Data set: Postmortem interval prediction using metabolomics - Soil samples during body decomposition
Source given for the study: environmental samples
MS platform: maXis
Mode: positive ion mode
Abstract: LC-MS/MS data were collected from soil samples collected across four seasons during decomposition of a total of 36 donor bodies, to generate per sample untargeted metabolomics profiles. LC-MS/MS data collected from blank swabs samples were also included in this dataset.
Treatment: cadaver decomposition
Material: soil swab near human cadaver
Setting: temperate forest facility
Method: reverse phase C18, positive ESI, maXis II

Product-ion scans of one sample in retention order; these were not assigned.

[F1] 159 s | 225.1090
99.031 14
99.044 25
105.033 14
165.055 14
191.141 9
203.059 8
207.135 18
209.119 12
209.156 14
225.110 100

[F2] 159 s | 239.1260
105.030 20
125.092 9
151.075 11
161.104 13
163.073 100
164.053 11
164.082 9
221.197 10
223.095 21
223.135 11

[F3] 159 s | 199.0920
105.032 7
137.083 7
139.082 11
155.072 9
176.973 6
181.066 10
199.095 100

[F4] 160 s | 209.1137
91.050 4
105.066 4
106.078 4
109.104 4
125.070 5
125.094 7
139.110 10
149.059 6
191.143 6
209.114 100

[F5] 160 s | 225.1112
99.041 63
109.069 24
111.085 39
149.114 23
191.135 29
195.051 24
207.134 100
208.134 30
209.153 53
225.109 68

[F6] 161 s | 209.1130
95.088 4
105.034 5
107.085 3
123.080 4
123.106 3
149.061 19
151.117 4
173.120 4
191.132 7
209.115 100

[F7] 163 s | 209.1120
99.076 10
105.033 16
123.053 8
149.058 56
153.083 10
163.114 8
191.074 8
191.104 7
203.046 9
209.112 100

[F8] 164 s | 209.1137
105.017 10
105.035 17
136.077 9
149.057 82
152.091 9
173.135 14
175.105 18
176.984 9
181.057 11
209.112 100

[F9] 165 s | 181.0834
95.042 5
101.061 7
105.052 9
108.083 8
135.085 6
140.039 6
141.954 8
159.964 7
164.089 8
181.080 100

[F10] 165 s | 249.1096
105.053 9
117.089 13
171.046 11
188.051 12
202.047 15
221.060 13
231.095 11
231.138 19
234.084 9
249.106 100

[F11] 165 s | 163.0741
100.991 9
105.037 29
107.036 5
131.063 10
163.072 100

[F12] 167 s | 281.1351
86.054 9
107.080 8
127.111 8
165.081 23
167.065 10
167.145 8
189.130 12
265.103 12
265.154 12
281.131 100

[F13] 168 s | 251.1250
107.086 6
110.966 4
163.076 6
173.024 4
175.114 6
188.068 5
191.094 3
194.088 3
209.103 4
251.126 100

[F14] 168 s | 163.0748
105.032 11
143.172 3
160.562 6
163.072 100

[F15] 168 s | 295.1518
134.050 54
197.056 66
209.096 55
215.022 79
235.117 51
237.016 36
249.091 37
251.122 43
291.066 41
295.153 100

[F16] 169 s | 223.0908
101.058 100
111.064 61
147.088 61
163.116 56
169.080 66
183.088 72
192.071 77
199.101 57
205.124 85
207.103 83

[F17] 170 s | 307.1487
181.052 80
183.090 65
188.093 66
205.078 100
207.140 66
215.022 90
249.112 80
260.064 84
301.075 76
304.210 80

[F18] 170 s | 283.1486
123.041 28
124.035 4
125.061 4
167.073 4
225.112 6
251.116 7
265.148 6
265.212 6
265.252 6
283.148 100

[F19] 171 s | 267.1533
159.082 8
160.067 5
187.075 12
204.074 8
216.084 5
219.097 8
249.111 100
250.110 8
265.139 7
267.155 93

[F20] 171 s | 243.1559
99.083 29
125.096 48
128.082 30
143.111 25
153.101 24
179.001 25
225.210 24
226.142 29
235.086 32
243.153 100

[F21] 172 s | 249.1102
117.096 4
125.097 3
145.922 4
157.068 3
171.073 6
174.060 7
187.070 4
212.154 3
212.829 3
249.106 100

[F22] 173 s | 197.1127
91.049 71
137.023 54
179.007 37
179.106 100
181.122 54
189.120 29
191.079 70

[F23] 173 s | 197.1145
91.053 22
105.021 16
119.083 13
121.066 10
123.113 11
140.046 19
168.994 11
169.068 10
192.000 11
197.111 100

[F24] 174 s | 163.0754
105.018 66
105.034 97
131.052 100
139.980 69

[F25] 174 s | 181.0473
153.980 11
154.106 10
163.132 12
164.107 11
165.094 12
181.045 100

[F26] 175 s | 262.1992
99.045 10
109.068 8
149.135 8
167.139 7
191.144 14
209.148 15
227.161 100
228.162 10
229.185 9
244.059 9

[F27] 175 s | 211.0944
105.033 58
116.978 15
123.031 16
149.023 16
149.055 100
150.061 28
165.055 18
165.087 15
167.048 18
211.091 56

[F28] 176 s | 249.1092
109.067 13
135.116 11
156.047 10
191.068 10
191.094 17
203.011 12
224.091 10
231.064 9
233.119 20
249.107 100

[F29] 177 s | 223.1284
139.035 4
144.063 3
147.114 2
148.124 3
168.969 3
176.989 3
187.107 4
207.136 3
221.109 4
223.129 100

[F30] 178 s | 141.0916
81.072 16
85.029 7
95.086 28
96.089 14
105.032 13
114.101 15
123.075 10
141.093 100

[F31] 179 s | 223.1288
95.090 5
119.079 8
126.067 7
164.087 6
177.129 5
189.988 6
199.997 6
205.078 5
207.082 6
223.128 100

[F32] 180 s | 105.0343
103.466 5
105.034 100

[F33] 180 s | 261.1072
99.046 7
109.043 4
143.106 4
189.108 5
191.110 4
227.114 10
227.128 10
227.157 9
245.135 13
261.109 100

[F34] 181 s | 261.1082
97.028 8
125.089 9
187.103 6
189.085 7
189.102 10
197.012 6
225.154 22
227.163 8
245.136 15
261.107 100

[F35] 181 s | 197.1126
122.108 14
157.020 8
180.071 9
197.113 100

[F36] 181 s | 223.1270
89.063 21
97.973 19
147.047 18
163.063 19
163.114 21
165.048 19
179.049 19
179.099 20
207.138 26
223.130 100

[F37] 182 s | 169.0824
106.036 6
107.086 11
123.081 9
169.080 100

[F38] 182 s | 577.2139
261.110 21
265.104 5
265.139 9
307.148 7
337.100 54
338.106 16
365.135 37
366.139 9
575.203 9
577.217 100

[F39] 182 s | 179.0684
91.987 5
105.026 12
119.082 11
120.094 16
123.045 17
133.024 13
147.045 16
161.059 10
173.005 5
179.067 100

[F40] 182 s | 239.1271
97.061 23
105.029 26
111.080 27
117.060 26
123.054 19
163.021 23
163.076 100
165.078 26
222.071 23
239.124 78

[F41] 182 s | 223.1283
123.080 19
125.091 21
141.963 19
149.093 24
165.082 22
182.083 28
189.091 31
205.050 20
207.102 19
223.126 100

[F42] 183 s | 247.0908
129.092 4
161.122 3
167.084 5
177.026 4
183.135 4
206.078 3
211.125 3
231.143 3
247.090 100

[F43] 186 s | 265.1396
149.093 2
173.054 3
191.053 2
209.114 3
217.069 3
217.087 3
221.028 2
263.076 3
263.114 2
265.139 100

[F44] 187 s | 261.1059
125.086 4
181.127 4
207.134 6
225.071 5
225.149 17
237.050 4
237.132 4
246.146 5
259.052 4
261.106 100

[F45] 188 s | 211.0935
95.049 6
98.985 11
105.039 18
135.122 6
137.133 6
149.014 5
149.058 55
150.059 9
155.052 6
211.094 100

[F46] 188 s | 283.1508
95.087 38
133.070 59
134.059 43
147.086 46
186.089 44
187.113 57
188.117 100
265.136 57
281.144 67
281.167 84

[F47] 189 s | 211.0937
98.974 12
99.041 6
105.030 22
131.090 7
149.055 100
166.086 7
167.098 7
177.026 7
179.073 8
211.092 73

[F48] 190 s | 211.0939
95.052 11
104.987 17
105.033 39
105.076 24
149.059 58
165.115 11
178.039 10
192.091 11
193.073 30
211.093 100

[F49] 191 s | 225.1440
147.116 62
149.060 76
167.113 68
206.143 37
207.091 59
207.136 100
208.102 47
208.147 39
209.110 48
220.988 43

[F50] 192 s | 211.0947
98.989 11
99.043 10
105.036 31
149.059 100
149.086 13
150.024 10
179.002 13
192.104 17
193.084 15
195.099 10

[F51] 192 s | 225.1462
96.086 52
113.061 33
119.088 65
141.095 19
173.046 34
207.063 56
207.135 100
209.117 44
209.134 35
209.162 27

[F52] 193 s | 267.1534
99.042 5
149.063 3
173.092 3
189.131 4
193.080 4
212.024 5
249.091 3
249.154 6
251.113 4
267.153 100

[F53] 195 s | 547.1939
181.048 14
185.079 5
186.081 2
199.063 4
233.077 18
337.016 4
337.103 100
338.105 22
339.109 3
343.098 3

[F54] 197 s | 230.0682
105.035 100
149.057 30
150.060 81
160.992 17
163.027 41
178.999 35
197.004 37
212.100 38
215.023 72
230.067 75

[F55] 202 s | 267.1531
173.138 8
176.119 6
189.118 8
207.131 8
233.148 6
249.110 10
249.155 8
251.169 7
255.107 6
267.152 100

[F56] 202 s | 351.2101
75.040 5
156.113 5
235.091 14
293.172 6
331.138 5
333.199 8
333.222 12
334.189 5
349.197 10
351.210 100

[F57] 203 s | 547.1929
233.077 14
233.112 1
234.081 2
306.147 1
321.261 1
335.185 1
336.186 1
337.102 100
338.105 20
339.108 4

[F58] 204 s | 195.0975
135.055 91
165.014 100
167.068 44

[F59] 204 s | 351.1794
207.134 10
209.095 7
211.108 9
235.089 35
251.123 9
307.142 10
349.127 9
349.161 11
349.196 21
351.180 100

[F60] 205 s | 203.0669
107.091 17
118.074 13
145.049 13
149.966 14
161.059 22
167.109 15
177.018 13
197.007 11
203.064 100
